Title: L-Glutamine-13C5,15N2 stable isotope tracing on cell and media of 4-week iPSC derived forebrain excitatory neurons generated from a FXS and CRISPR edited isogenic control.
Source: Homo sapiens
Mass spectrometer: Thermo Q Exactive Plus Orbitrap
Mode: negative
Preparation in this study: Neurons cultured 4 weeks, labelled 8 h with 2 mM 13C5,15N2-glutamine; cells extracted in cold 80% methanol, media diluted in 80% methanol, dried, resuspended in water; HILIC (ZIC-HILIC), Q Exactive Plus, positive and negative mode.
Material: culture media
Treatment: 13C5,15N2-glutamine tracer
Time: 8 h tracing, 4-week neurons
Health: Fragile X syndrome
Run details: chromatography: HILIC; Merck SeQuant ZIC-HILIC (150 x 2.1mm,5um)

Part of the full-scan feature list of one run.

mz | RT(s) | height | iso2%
197.154 | 123 | 6.1e5 | -
251.166 | 123 | 3.6e5 | -
309.172 | 123 | 2.9e5 | -
255.197 | 123 | 2.7e5 | -
299.202 | 123 | 2.5e5 | -
339.254 | 123 | 2.0e5 | -
239.165 | 123 | 1.9e5 | -
257.212 | 123 | 1.8e5 | -
244.138 | 123 | 1.6e5 | -
250.158 | 123 | 1.3e5 | -
301.217 | 123 | 1.3e5 | -
306.171 | 123 | 1.0e5 | -
311.150 | 123 | 9.8e4 | -
318.117 | 123 | 3.0e5 | -
385.179 | 123 | 2.7e5 | -
355.168 | 123 | 2.6e5 | -
241.181 | 123 | 2.4e5 | -
556.305 | 123 | 2.2e5 | -
672.471 | 123 | 2.0e5 | -
235.170 | 123 | 1.1e5 | -
673.482 | 125 | 4.7e5 | -
251.129 | 125 | 3.9e5 | -
385.166 | 125 | 3.9e5 | -
221.154 | 125 | 3.8e5 | -
183.138 | 125 | 3.4e5 | -
283.192 | 125 | 2.1e5 | -
295.155 | 125 | 1.8e5 | -
255.247 | 125 | 1.5e5 | -
281.176 | 125 | 1.5e5 | -
285.135 | 125 | 1.3e5 | -
313.182 | 125 | 1.0e5 | -
265.108 | 125 | 6.8e5 | -
528.274 | 125 | 3.7e5 | -
281.140 | 125 | 2.5e5 | -
398.165 | 125 | 2.0e5 | -
336.128 | 125 | 1.9e5 | -
646.454 | 125 | 1.8e5 | -
647.466 | 125 | 1.2e5 | -
558.321 | 125 | 1.1e5 | -
506.290 | 125 | 1.1e5 | -
